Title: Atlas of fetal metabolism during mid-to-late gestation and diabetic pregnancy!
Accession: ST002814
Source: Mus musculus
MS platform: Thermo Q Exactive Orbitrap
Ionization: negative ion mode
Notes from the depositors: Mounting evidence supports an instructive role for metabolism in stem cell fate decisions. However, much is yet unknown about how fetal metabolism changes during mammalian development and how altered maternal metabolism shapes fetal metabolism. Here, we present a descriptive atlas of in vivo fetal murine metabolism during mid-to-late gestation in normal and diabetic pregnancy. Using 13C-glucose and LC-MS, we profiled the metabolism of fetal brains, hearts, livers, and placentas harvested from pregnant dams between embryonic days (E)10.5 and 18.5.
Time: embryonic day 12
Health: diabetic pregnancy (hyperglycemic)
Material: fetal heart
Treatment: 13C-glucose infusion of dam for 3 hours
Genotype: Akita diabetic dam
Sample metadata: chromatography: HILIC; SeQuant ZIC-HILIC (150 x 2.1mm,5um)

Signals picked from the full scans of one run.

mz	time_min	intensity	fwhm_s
136.9896	3.15	4.0e4	36
252.0862	3.15	3.2e4	45
219.0994	3.15	2.6e4	45
163.0698	3.20	1.1e5	48
218.0679	3.20	4.5e4	51
169.0488	3.20	2.1e4	22
243.1337	3.20	1.9e4	54
346.0477	3.20	1.6e4	26
163.0165	3.25	8.4e4	32
218.1130	3.25	4.9e4	48
218.1110	3.25	4.4e4	42
182.0443	3.25	3.6e4	42
239.0151	3.25	3.1e4	32
246.9602	3.25	3.0e4	272
159.0281	3.25	2.2e4	54
269.0782	3.25	1.9e4	48
136.0056	3.25	1.8e4	29
100.0387	3.25	1.8e4	57
240.0838	3.31	2.4e5	54
139.0131	3.31	6.7e4	35
262.0658	3.31	5.9e4	51
218.0909	3.31	5.8e4	38
184.9508	3.31	4.5e4	76
459.1932	3.31	4.0e4	42
456.2327	3.31	3.8e4	54
392.0665	3.31	3.7e4	54
151.0108	3.31	2.8e4	19
168.0567	3.31	2.6e4	67
407.1444	3.31	2.2e4	35
197.0804	3.31	2.1e4	117
77.0129	3.31	2.0e4	54
206.9483	3.31	1.4e4	16
173.1167	3.31	1.4e4	26
90.0171	3.36	2.2e5	38
182.9544	3.36	1.3e5	76
429.1887	3.36	1.2e5	61
115.0019	3.36	1.1e5	181
485.1973	3.36	8.1e4	32
177.0751	3.36	6.7e4	76
259.0129	3.36	6.0e4	57
322.0753	3.36	4.8e4	57
215.0660	3.36	4.0e4	51
200.0007	3.36	3.7e4	29
179.0334	3.36	2.6e4	48
132.0106	3.36	2.4e4	38
322.1059	3.36	2.3e4	23
182.9407	3.36	2.0e4	42
121.0143	3.42	1.8e5	16
266.0882	3.42	1.7e5	41
462.1892	3.42	1.6e5	76
182.9545	3.42	1.5e5	149
198.0028	3.42	1.4e5	13
182.9301	3.42	4.9e4	86
288.0701	3.42	3.2e4	38
477.1747	3.42	2.9e4	35
180.0398	3.42	2.4e4	42
309.0940	3.42	2.4e4	35
165.0288	3.42	1.9e4	38
239.0908	3.42	1.7e4	42
169.0125	3.42	1.5e4	22
329.0836	3.42	1.3e4	29
281.0975	3.47	1.2e5	64
145.0592	3.47	4.6e4	45
451.1709	3.47	4.4e4	54
221.0287	3.47	3.3e4	38
184.9679	3.47	2.9e4	29
256.0924	3.47	2.3e4	35
350.0700	3.47	2.1e4	26
258.9196	3.47	1.6e4	38
124.9991	3.53	2.2e5	42
144.0284	3.53	5.9e4	48
344.1096	3.53	4.7e4	35
194.0479	3.53	3.8e4	51
133.0593	3.53	2.5e4	38
361.1599	3.53	2.4e4	32
245.1379	3.53	1.7e4	45
142.0492	3.58	2.3e5	51
164.0006	3.58	2.1e5	32
71.0122	3.58	1.9e5	44
110.9740	3.58	1.3e5	25
182.8964	3.58	7.4e4	22
88.0387	3.58	6.7e4	64
408.1126	3.58	4.3e4	22
210.9845	3.58	4.1e4	29
103.0334	3.58	3.7e4	19
400.1355	3.58	3.7e4	32
280.0576	3.58	2.3e4	48
409.1808	3.58	2.2e4	16
330.0849	3.58	2.1e4	13
155.0332	3.58	2.0e4	41
430.0942	3.58	1.7e4	13
310.1281	3.58	1.5e4	48
517.2138	3.58	1.4e4	32
157.0488	3.63	1.8e5	19
215.1273	3.63	1.6e5	76
161.0073	3.63	7.9e4	29
400.0897	3.63	4.4e4	25
379.0134	3.63	2.7e4	16
294.0732	3.63	2.4e4	54
170.0191	3.63	2.2e4	22
